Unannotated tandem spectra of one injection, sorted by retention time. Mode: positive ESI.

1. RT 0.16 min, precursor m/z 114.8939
LARGE, 50-100%: 72.0807	79.0540	96.0806
MEDIUM, 15-50%: 69.0697	74.0963

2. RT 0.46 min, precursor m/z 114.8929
LARGE, 50-100%: 79.0539	72.0805	96.0805
MEDIUM, 15-50%: 74.0962	74.0599	80.0574	55.9511

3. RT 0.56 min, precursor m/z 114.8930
LARGE, 50-100%: 72.0805	79.0539	96.0804
MEDIUM, 15-50%: 69.0697	74.0962	74.0598	92.9942	79.9162

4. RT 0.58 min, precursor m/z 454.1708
LARGE, 50-100%: 454.1694
MEDIUM, 15-50%: 112.8955	114.8928
SMALL, 0-15%: 248.0232	400.2961	331.3882

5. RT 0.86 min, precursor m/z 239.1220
LARGE, 50-100%: 181.0684
MEDIUM, 15-50%: 180.0650
SMALL, 0-15%: 153.0736	152.0705	125.0787	124.0753

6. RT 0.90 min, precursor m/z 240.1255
LARGE, 50-100%: 182.0698
MEDIUM, 15-50%: 181.0683	98.9751	175.9844
SMALL, 0-15%: 116.9716	176.0225	116.9857	154.0754	92.0894	80.9477	64.0620	79.9429

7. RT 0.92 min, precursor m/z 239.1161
LARGE, 50-100%: 181.0684
MEDIUM, 15-50%: 180.0650	153.0734
SMALL, 0-15%: 152.0703	125.0787	124.0753	74.9306

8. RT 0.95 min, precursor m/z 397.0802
LARGE, 50-100%: 218.0206
MEDIUM, 15-50%: 112.8954
SMALL, 0-15%: 289.9815	262.8717	145.0385	298.9695	229.9753	114.8929	80.1119	98.0489	56.0038	67.0879

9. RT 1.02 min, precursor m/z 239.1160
LARGE, 50-100%: 181.0685
MEDIUM, 15-50%: 180.0650	153.0734
SMALL, 0-15%: 125.0788	152.0703	98.9751	210.9144	116.0185	139.1758	133.9520	186.0296	143.8317

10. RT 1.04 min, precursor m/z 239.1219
LARGE, 50-100%: 181.0685
MEDIUM, 15-50%: 180.0651	153.0733
SMALL, 0-15%: 152.0702	125.0790	119.9042	62.0947	98.0478

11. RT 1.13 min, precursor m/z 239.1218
LARGE, 50-100%: 181.0682
MEDIUM, 15-50%: 180.0645	153.0734
SMALL, 0-15%: 152.0696	120.9415	180.0566	195.1577	197.0847	165.1815	70.9055	177.8089	234.8324	53.9689

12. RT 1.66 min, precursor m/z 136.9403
LARGE, 50-100%: 81.0696	119.0348	110.0347
MEDIUM, 15-50%: 95.0853	94.0397

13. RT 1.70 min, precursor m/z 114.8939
LARGE, 50-100%: 79.0539	96.0805	72.0806	69.0697
MEDIUM, 15-50%: 74.0963	112.9541	101.1404

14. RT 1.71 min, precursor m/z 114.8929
LARGE, 50-100%: 79.0540	96.0805	72.0806
MEDIUM, 15-50%: 74.0963	69.0696	114.8929	84.8784	52.0538	66.9021	51.0503

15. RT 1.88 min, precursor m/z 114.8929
LARGE, 50-100%: 79.0540	96.0804	72.0805	69.0697
MEDIUM, 15-50%: 80.9806

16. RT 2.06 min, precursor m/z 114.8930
LARGE, 50-100%: 79.0539	96.0805	69.0697
MEDIUM, 15-50%: 72.0807	76.9927	74.0965

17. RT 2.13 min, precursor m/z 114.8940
LARGE, 50-100%: 79.0539	96.0805	72.0807
MEDIUM, 15-50%: 91.0571	69.0697	97.0644	109.0216	66.0953	81.0569	100.9577

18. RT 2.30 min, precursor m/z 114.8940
LARGE, 50-100%: 79.0540	72.0806	70.0650	96.0806
MEDIUM, 15-50%: 74.0962	69.0697	97.0647	114.8925

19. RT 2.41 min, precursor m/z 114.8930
LARGE, 50-100%: 74.0964	79.0539
MEDIUM, 15-50%: 96.0806	72.0806	69.0697

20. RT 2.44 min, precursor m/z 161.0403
LARGE, 50-100%: 117.0501
MEDIUM, 15-50%: 161.0394	116.0467
SMALL, 0-15%: 74.9597	97.9813	137.8211

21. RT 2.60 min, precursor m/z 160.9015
LARGE, 50-100%: 116.0469
MEDIUM, 15-50%: 117.0501

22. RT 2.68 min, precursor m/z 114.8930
LARGE, 50-100%: 72.0805	79.0540	96.0804
MEDIUM, 15-50%: 69.0696	97.0643	88.0194	52.9106

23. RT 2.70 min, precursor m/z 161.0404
LARGE, 50-100%: 117.0502
MEDIUM, 15-50%: 116.0467
SMALL, 0-15%: 161.0399	68.3973	82.2823	81.4036	70.1488

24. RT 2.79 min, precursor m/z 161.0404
LARGE, 50-100%: 117.0502
MEDIUM, 15-50%: 161.0397	116.0468
SMALL, 0-15%: 77.9808	122.1322	144.9577	70.9184

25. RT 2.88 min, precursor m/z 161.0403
LARGE, 50-100%: 117.0501
MEDIUM, 15-50%: 116.0468
SMALL, 0-15%: 161.0398	91.0526	137.1115	81.0246	136.0328	102.1115

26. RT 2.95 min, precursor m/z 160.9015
LARGE, 50-100%: 116.0469
MEDIUM, 15-50%: 117.0502

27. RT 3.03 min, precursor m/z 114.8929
LARGE, 50-100%: 96.0806	79.0539	72.0806
MEDIUM, 15-50%: 97.0645	110.8493	66.0793

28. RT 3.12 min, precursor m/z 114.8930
LARGE, 50-100%: 79.0540	96.0804	69.0697	72.0807
MEDIUM, 15-50%: 74.0960

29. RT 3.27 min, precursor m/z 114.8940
LARGE, 50-100%: 79.0540	72.0805
MEDIUM, 15-50%: 96.0807	69.0698	74.0599	67.9800

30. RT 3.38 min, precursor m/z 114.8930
LARGE, 50-100%: 79.0540	72.0806	96.0805

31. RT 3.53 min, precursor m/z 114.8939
LARGE, 50-100%: 79.0540	96.0805	72.0806
MEDIUM, 15-50%: 91.0572	51.0119

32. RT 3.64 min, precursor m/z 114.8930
LARGE, 50-100%: 72.0805	79.0541	96.0805
MEDIUM, 15-50%: 69.0697

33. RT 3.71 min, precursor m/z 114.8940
LARGE, 50-100%: 79.0540	72.0806	96.0805
MEDIUM, 15-50%: 69.0697	74.0600	50.0002

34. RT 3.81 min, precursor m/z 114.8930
LARGE, 50-100%: 79.0540	72.0806	96.0804
MEDIUM, 15-50%: 74.0596

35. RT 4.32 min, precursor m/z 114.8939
LARGE, 50-100%: 79.0540	72.0805	96.0805
MEDIUM, 15-50%: 69.0697	74.0597

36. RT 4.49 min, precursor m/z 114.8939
LARGE, 50-100%: 79.0540	96.0805	72.0806
MEDIUM, 15-50%: 69.0697	81.9080	95.9309	85.8838	59.0810

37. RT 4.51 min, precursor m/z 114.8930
LARGE, 50-100%: 72.0806	79.0540	96.0806

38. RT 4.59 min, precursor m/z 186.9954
LARGE, 50-100%: 104.9922
SMALL, 0-15%: 108.1412	51.0060

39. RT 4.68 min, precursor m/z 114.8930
LARGE, 50-100%: 79.0540	72.0806	96.0806
MEDIUM, 15-50%: 69.0698	97.0647	74.0598	95.0490

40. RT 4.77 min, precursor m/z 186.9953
LARGE, 50-100%: 104.9922
SMALL, 0-15%: 98.9411	122.8372	128.8587	173.0349	162.9527	55.9828	51.0759	112.8953

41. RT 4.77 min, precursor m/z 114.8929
LARGE, 50-100%: 79.0540	72.0806
MEDIUM, 15-50%: 96.0805	69.0698

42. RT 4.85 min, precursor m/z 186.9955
LARGE, 50-100%: 104.9921
SMALL, 0-15%: 112.8953	106.0943	73.0095

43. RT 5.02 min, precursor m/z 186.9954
LARGE, 50-100%: 104.9921
SMALL, 0-15%: 176.9642	82.9738	75.8924

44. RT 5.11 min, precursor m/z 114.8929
LARGE, 50-100%: 72.0805	96.0805	79.0541	69.0697
MEDIUM, 15-50%: 60.0703	74.0962	90.9533	97.0647	80.0573

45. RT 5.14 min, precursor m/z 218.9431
LARGE, 50-100%: 136.9399
SMALL, 0-15%: 173.4724	173.4815	96.2196	71.2826	100.6316	120.7318	64.5285	79.6157	57.1032	61.0132

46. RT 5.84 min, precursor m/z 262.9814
LARGE, 50-100%: 104.9921
MEDIUM, 15-50%: 98.9187	180.9779
SMALL, 0-15%: 198.9881	169.8745	85.9788	115.9079	233.9403	192.1432	122.0166	66.0469

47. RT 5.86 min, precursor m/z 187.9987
LARGE, 50-100%: 104.9921	105.9955
SMALL, 0-15%: 148.8219	77.0559	148.8086	148.8425	50.0022

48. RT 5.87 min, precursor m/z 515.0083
LARGE, 50-100%: 268.9974	104.9921	186.9948
SMALL, 0-15%: 128.9532	351.0005

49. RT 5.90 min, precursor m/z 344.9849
LARGE, 50-100%: 104.9921	262.9805
SMALL, 0-15%: 98.9186	144.9270	128.9532	180.9777

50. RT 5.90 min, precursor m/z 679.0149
LARGE, 50-100%: 268.9974	186.9947	104.9921
MEDIUM, 15-50%: 433.0039	128.9531
SMALL, 0-15%: 350.9994	144.9267	292.9587	234.9170	423.7298	500.1651	89.0636	402.9015	65.9930	133.9158	128.9484	271.9328	54.0110	198.2510

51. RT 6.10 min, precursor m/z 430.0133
LARGE, 50-100%: 356.0790	372.0536
SMALL, 0-15%: 148.8158	148.8063	112.8956	148.8245	155.8654	410.0984	89.9437	148.8343	110.8461

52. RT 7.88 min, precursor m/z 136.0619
LARGE, 50-100%: 136.0615
MEDIUM, 15-50%: 119.0347

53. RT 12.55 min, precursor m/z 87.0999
LARGE, 50-100%: 87.0997
SMALL, 0-15%: 70.0650	60.0278

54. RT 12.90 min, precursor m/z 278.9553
LARGE, 50-100%: 149.0229
SMALL, 0-15%: 196.9178	62.9942	201.0095	121.0278

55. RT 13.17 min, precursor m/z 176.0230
LARGE, 50-100%: 118.0860
SMALL, 0-15%: 98.9749	135.1196	67.0886

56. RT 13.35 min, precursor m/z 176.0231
LARGE, 50-100%: 118.0860
SMALL, 0-15%: 98.9751	116.9855	134.9966	124.0967	113.1112	142.9690	162.0541

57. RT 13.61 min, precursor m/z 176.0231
LARGE, 50-100%: 118.0860
SMALL, 0-15%: 98.9752	116.9856	92.9844

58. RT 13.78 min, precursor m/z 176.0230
LARGE, 50-100%: 118.0860
MEDIUM, 15-50%: 98.9750
SMALL, 0-15%: 116.9856	104.8547	116.1507	160.0476	103.9575

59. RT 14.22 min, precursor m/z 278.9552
LARGE, 50-100%: 149.0228
SMALL, 0-15%: 196.9174	145.0102	204.1615	270.0864	196.1895	92.9223

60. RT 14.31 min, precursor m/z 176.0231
LARGE, 50-100%: 118.0859
MEDIUM, 15-50%: 98.9751
SMALL, 0-15%: 116.9857	51.9474	171.1458	162.8267	51.9922

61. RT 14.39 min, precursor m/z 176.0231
LARGE, 50-100%: 118.0860
MEDIUM, 15-50%: 98.9751	116.9855
SMALL, 0-15%: 59.9056	60.0898

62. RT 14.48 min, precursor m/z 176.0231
LARGE, 50-100%: 118.0861
MEDIUM, 15-50%: 98.9753	116.9856
SMALL, 0-15%: 98.9784	163.0659	83.1160	157.0165

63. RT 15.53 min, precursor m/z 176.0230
LARGE, 50-100%: 118.0861
MEDIUM, 15-50%: 98.9752	116.9857
SMALL, 0-15%: 134.9960	88.8771

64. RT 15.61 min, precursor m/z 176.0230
LARGE, 50-100%: 118.0860	98.9752
MEDIUM, 15-50%: 116.9855	134.9962
SMALL, 0-15%: 101.9346	125.0430	93.9190	93.1125	90.9517	51.0806

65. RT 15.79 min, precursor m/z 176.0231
LARGE, 50-100%: 118.0860	98.9752
MEDIUM, 15-50%: 116.9858
SMALL, 0-15%: 134.9961	172.0334	117.8725	52.9455	86.0987	106.9543

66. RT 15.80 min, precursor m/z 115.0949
LARGE, 50-100%: 72.0807
MEDIUM, 15-50%: 115.0945
SMALL, 0-15%: 98.0961	89.9757

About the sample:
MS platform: Thermo Fusion
Method: positive ion mode
Run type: standard
Material: metabolite standards
Title: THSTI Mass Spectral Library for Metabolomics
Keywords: metabolomics, standards
